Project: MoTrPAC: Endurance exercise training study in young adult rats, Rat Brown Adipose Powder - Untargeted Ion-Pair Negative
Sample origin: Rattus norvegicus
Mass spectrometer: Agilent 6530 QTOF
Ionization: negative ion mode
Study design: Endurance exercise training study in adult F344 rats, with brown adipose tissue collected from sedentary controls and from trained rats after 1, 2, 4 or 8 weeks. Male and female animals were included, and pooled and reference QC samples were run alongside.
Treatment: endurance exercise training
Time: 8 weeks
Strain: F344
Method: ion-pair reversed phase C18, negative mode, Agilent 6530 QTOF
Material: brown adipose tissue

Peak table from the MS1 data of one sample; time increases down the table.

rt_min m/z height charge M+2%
15.65 717.233 6.2e3 1 -
15.65 650.367 2.7e3 - -
15.67 826.269 9.3e3 1 -
15.67 656.314 9.1e3 1 -
15.67 911.247 7.2e3 1 -
15.67 741.291 6.2e3 1 -
15.67 494.300 5.9e3 - -
15.67 632.257 5.6e3 - -
15.67 996.224 5.3e3 1 -
15.67 1081.203 4.1e3 1 -
15.67 887.189 3.1e3 - -
15.67 458.170 3.0e3 - -
15.67 1166.179 2.8e3 1 -
15.68 461.145 1.2e4 1 42
15.68 443.239 1.1e4 1 -
15.68 663.458 1.0e4 1 -
15.68 299.259 9.6e3 1 -
15.68 547.278 9.2e3 1 -
15.68 449.188 8.7e3 1 -
15.68 666.432 8.6e3 1 17
15.68 883.677 6.7e3 1 -
15.68 774.565 5.8e3 1 -
15.68 802.211 4.1e3 1 -
15.68 531.192 3.4e3 - -
15.68 748.437 3.0e3 1 -
15.68 972.166 3.0e3 - -
15.68 528.216 2.8e3 1 -
15.68 525.242 2.6e3 - -
15.68 800.581 2.4e3 1 -
15.70 680.296 6.8e3 1 -
15.70 609.526 4.6e3 1 -
15.70 765.275 4.2e3 1 -
15.70 567.342 3.8e3 - -
15.70 868.064 2.8e3 - -
15.70 850.251 2.5e3 1 -
15.72 1081.719 7.9e3 - -
15.72 316.921 7.1e3 - -
15.72 416.284 4.0e3 - -
15.72 1122.998 2.9e3 - -
15.72 566.101 2.8e3 - -
15.72 580.117 2.6e3 - -
15.72 736.057 2.4e3 - -
15.73 996.743 1.1e4 - -
15.73 631.471 5.1e3 - -
15.73 632.475 3.4e3 - -
15.73 495.140 3.0e3 - -
15.73 953.042 2.8e3 - -
15.75 481.124 3.1e3 - -
15.75 905.199 2.5e3 - -
15.77 565.288 7.4e3 - -
15.77 384.312 5.1e3 1 -
15.77 544.282 4.6e3 - -
15.77 735.242 3.9e3 1 -
15.77 650.265 3.9e3 1 -
15.77 805.441 3.8e3 1 -
15.77 681.488 3.6e3 - -
15.77 387.287 3.6e3 - -
15.77 496.229 3.5e3 - -
15.77 628.322 2.9e3 - -
15.77 798.275 2.6e3 - -
15.77 820.220 2.6e3 - -
15.77 511.161 2.4e3 - -
15.78 852.613 8.6e3 1 -
15.78 540.367 8.6e3 1 -
15.78 450.299 4.2e3 1 -
15.78 706.314 3.1e3 1 -
15.78 495.302 2.7e3 - -
15.80 1095.218 1.2e4 1 12
15.80 1108.716 9.1e3 1 24
15.80 667.357 7.8e3 1 -
15.80 1193.693 6.6e3 1 -
15.80 664.383 6.0e3 - -
15.80 465.301 2.5e3 - -
15.82 1180.196 8.2e3 1 20
15.82 472.246 3.2e3 - -
15.85 401.899 1.2e4 - -
15.85 974.385 3.4e3 1 -
15.85 596.357 2.7e3 - -
15.85 1059.361 2.7e3 - -
15.87 569.359 9.6e3 - -
15.87 602.349 6.8e3 - -
15.87 231.944 6.5e3 - -
15.87 610.373 5.3e3 - -
15.87 566.382 3.8e3 1 -
15.87 1038.019 2.9e3 - -
15.88 911.764 1.1e4 1 -
15.88 1166.697 6.4e3 1 -
15.88 611.372 4.3e3 1 -
15.88 877.498 2.7e3 1 -
15.88 317.249 2.7e3 - -
15.90 715.416 6.4e3 1 -
15.90 250.145 5.7e3 - -
15.90 712.440 2.7e3 1 -
15.92 1169.173 5.2e3 - -
15.93 390.226 1.1e4 1 -
15.93 914.243 9.7e3 1 13
15.93 1032.368 9.7e3 1 18
15.93 387.251 8.4e3 1 -
15.93 489.355 8.4e3 1 -
15.93 999.219 7.7e3 1 -
15.93 1084.199 5.9e3 - -
15.93 161.093 4.4e3 - -
15.93 205.083 3.3e3 - -
15.93 979.715 2.8e3 - -
15.93 1054.349 2.6e3 1 -
15.93 491.322 2.5e3 - -
15.93 732.616 2.4e3 1 -
15.95 486.380 1.1e4 1 -
15.95 970.670 9.1e3 1 -
15.95 905.196 8.7e3 1 -
15.95 990.173 6.9e3 - -
15.95 571.353 6.0e3 - -
15.95 1075.150 5.6e3 - -
15.95 426.359 4.5e3 - -
15.95 1077.629 3.6e3 - -
15.96 961.626 8.7e3 1 -
15.96 543.306 5.9e3 - -
15.96 983.606 3.5e3 - -
15.96 647.290 3.5e3 - -
15.96 644.315 3.5e3 1 -
15.96 1097.695 3.3e3 1 31
15.96 1182.671 2.8e3 1 -
15.98 1075.712 7.5e3 1 22
15.98 1173.627 6.2e3 1 24
15.98 828.612 4.5e3 1 -
15.98 352.246 2.8e3 - -
15.98 500.264 2.4e3 - -
16.00 835.549 5.5e3 1 -
16.00 746.384 4.1e3 1 -
16.00 834.531 3.8e3 - -
16.00 848.548 2.9e3 - -
16.00 441.250 2.4e3 - -
16.01 568.362 9.8e3 1 -
16.01 1190.719 6.4e3 1 21
16.01 1187.743 5.1e3 1 -
16.01 752.332 4.7e3 - -
16.01 437.267 4.1e3 1 -
16.01 309.279 3.1e3 - -
16.03 749.358 5.3e3 1 -
16.03 611.526 3.7e3 - -
16.03 523.326 3.6e3 - -
16.03 578.365 3.4e3 - -
16.05 293.249 2.7e3 - -
16.06 506.325 1.0e4 1 -
16.06 434.169 2.4e3 - -
16.08 615.458 9.2e3 1 -
16.08 618.433 5.1e3 1 -
16.08 945.576 3.5e3 1 -
16.08 1056.818 3.4e3 1 -
16.08 948.550 2.7e3 1 -
16.10 419.239 1.2e4 1 -
16.10 437.144 9.4e3 1 37
16.10 425.188 5.2e3 - -
16.10 811.677 4.1e3 1 -
16.10 504.216 2.4e3 1 -
16.11 611.368 1.1e4 - -
16.11 549.343 7.7e3 1 -
16.11 608.393 5.9e3 1 -
16.11 613.348 3.8e3 1 -
16.11 696.345 2.9e3 - -
16.16 537.488 1.1e4 1 12
16.16 1180.194 9.8e3 1 16
16.16 559.469 5.9e3 1 -
16.18 854.626 9.3e3 1 -
16.18 1011.242 5.7e3 - -
16.18 890.611 2.9e3 1 -
16.20 889.589 4.6e3 - -
16.20 886.612 4.5e3 1 -
16.20 685.517 4.3e3 1 -
16.20 613.524 4.0e3 - -
16.20 732.452 3.3e3 1 -
16.20 651.447 2.9e3 1 -
16.20 669.459 2.6e3 - -
16.21 463.160 1.2e4 1 50
16.21 670.463 8.6e3 1 -
16.21 451.203 8.4e3 1 -
16.21 889.724 5.9e3 1 17
16.21 530.232 3.5e3 - -
16.21 939.738 3.3e3 1 -
16.21 717.505 3.2e3 1 -
16.21 533.207 3.1e3 - -
16.21 527.259 2.5e3 1 -
16.21 720.478 2.4e3 1 -
16.23 494.317 5.6e3 - -
16.23 611.543 5.6e3 1 -
16.25 818.627 4.6e3 1 17
16.25 460.185 2.9e3 - -
16.26 771.479 2.9e3 1 -
16.26 495.314 2.9e3 - -
16.28 684.347 4.7e3 - -
16.28 769.322 2.5e3 - -
16.30 549.293 1.0e4 1 -
16.30 634.270 8.0e3 1 -
16.30 719.248 7.7e3 1 -
16.30 578.351 4.5e3 1 24
16.30 889.203 4.1e3 1 -
16.30 597.396 3.9e3 1 -
16.30 974.180 3.4e3 1 -
16.30 546.315 3.0e3 - -
16.30 132.923 2.7e3 - -
16.31 804.225 5.7e3 1 -
16.31 1059.157 2.5e3 1 -
16.33 373.295 5.9e3 - -
16.35 569.357 4.9e3 1 21
16.35 354.226 4.5e3 - -
16.35 566.378 2.6e3 - -
16.36 141.017 6.0e3 - -
16.36 351.251 4.6e3 - -
16.36 418.300 2.4e3 - -
16.40 492.320 4.4e3 1 -
16.40 391.291 4.2e3 - -
16.40 708.328 3.0e3 1 -
16.40 651.079 2.9e3 - -
16.40 656.366 2.9e3 - -
16.41 604.367 2.9e3 - -
16.43 444.315 4.0e3 - -
16.43 443.248 3.7e3 1 -
16.43 854.301 3.6e3 1 -
16.45 392.242 1.2e4 1 -
16.45 684.346 5.2e3 1 -
16.45 386.327 3.9e3 1 -
16.45 494.327 3.3e3 - -
16.45 939.279 3.2e3 - -
16.45 506.243 2.8e3 - -
16.45 474.247 2.6e3 - -
16.45 769.323 2.5e3 - -
16.46 596.393 1.1e4 - -
16.46 357.280 6.7e3 1 -
16.46 467.287 3.6e3 - -
16.46 489.177 3.2e3 - -
16.48 861.503 3.3e3 1 23
16.48 867.538 3.2e3 - -
16.51 417.323 4.1e3 1 -
16.51 848.559 3.5e3 - -
16.53 351.252 5.8e3 - -
16.53 354.226 4.6e3 1 -
16.58 772.513 3.0e3 1 -
16.60 459.330 3.9e3 1 -
16.60 748.486 3.2e3 1 -
16.60 493.329 2.6e3 - -
16.61 852.543 4.4e3 - -
16.61 568.398 3.1e3 1 -
16.63 571.372 7.8e3 1 -
16.65 572.310 3.6e3 1 -
16.73 544.280 5.9e3 - -
16.78 848.534 4.0e3 - -
16.78 494.328 2.4e3 - -
16.80 415.324 2.7e3 - -
16.81 333.280 1.1e4 1 -
16.83 806.291 1.2e4 1 -
16.83 891.268 9.1e3 1 13
16.83 976.246 7.6e3 1 -
16.85 1061.223 5.3e3 1 -
16.85 1146.200 5.2e3 1 -
16.85 365.267 4.8e3 1 -
16.85 633.361 4.5e3 1 -
16.85 580.381 3.1e3 - -
16.85 443.337 2.3e3 - -
16.88 369.301 3.1e3 - -
16.91 484.276 3.6e3 1 -
16.91 747.329 3.1e3 1 -
16.93 613.384 9.7e3 - -
16.93 662.352 5.5e3 1 24
16.93 610.409 4.5e3 1 -
16.93 832.307 2.5e3 1 -
16.93 917.284 2.4e3 - -
16.95 729.644 6.5e3 - -
16.95 846.557 6.1e3 - -
16.98 791.519 3.8e3 - -
16.98 817.576 3.2e3 1 -
17.00 626.548 2.7e3 - -
17.01 359.295 9.5e3 1 -
17.03 953.900 1.1e4 1 -
17.03 671.520 8.5e3 - -
17.03 467.172 4.0e3 - -
17.03 463.289 3.8e3 1 -
17.03 923.509 3.7e3 1 -
17.03 370.249 3.2e3 - -
17.03 895.772 3.0e3 - -
17.03 529.275 2.9e3 - -
17.03 984.818 2.7e3 - -
17.08 985.831 1.2e4 1 21
17.08 447.270 1.2e4 - -
17.08 465.176 9.6e3 1 -
17.08 453.220 7.4e3 1 -
17.08 613.559 5.6e3 1 -
17.08 674.495 5.5e3 1 -
17.08 1029.872 3.9e3 1 55
17.08 983.817 3.6e3 - -
17.08 532.248 3.5e3 - -
17.08 462.201 2.9e3 - -
17.08 535.222 2.8e3 - -
17.10 1012.859 3.5e3 1 -
17.11 564.347 3.1e3 1 -
17.13 593.552 1.1e4 1 -
17.13 615.534 1.0e4 1 -
17.13 572.313 3.6e3 1 -
17.16 619.569 9.4e3 1 -
17.16 641.551 7.9e3 1 -
17.16 1011.855 6.1e3 - -
17.16 476.262 4.0e3 1 -
17.16 473.287 3.9e3 - -
17.16 491.192 3.5e3 - -
17.18 668.404 4.1e3 - -
17.18 605.406 3.0e3 - -
17.18 1055.890 2.7e3 1 -
17.18 1037.879 2.5e3 1 54
17.20 352.245 3.1e3 - -
17.20 878.646 2.4e3 - -
17.23 409.311 1.0e4 1 -
17.23 383.317 2.5e3 - -
17.26 923.506 1.2e4 1 20
17.26 494.330 3.1e3 - -
17.26 934.645 2.8e3 1 -
17.26 945.492 2.6e3 - -
17.26 978.672 2.4e3 - -
17.28 890.622 3.5e3 1 -
17.30 463.289 1.1e4 1 -
17.30 590.445 9.2e3 1 14
17.30 621.401 8.7e3 1 23
17.30 606.380 7.7e3 1 -
17.30 446.332 6.2e3 1 -
17.30 373.312 5.0e3 1 -
17.31 684.397 1.2e4 1 14
17.31 706.379 3.0e3 - -
17.35 472.346 1.0e4 1 -
17.40 756.518 4.2e3 - -
17.40 379.283 3.3e3 - -
17.41 382.258 2.6e3 - -
17.43 577.484 2.7e3 1 -
17.45 839.486 6.8e3 1 -
17.46 62.988 2.6e3 - -
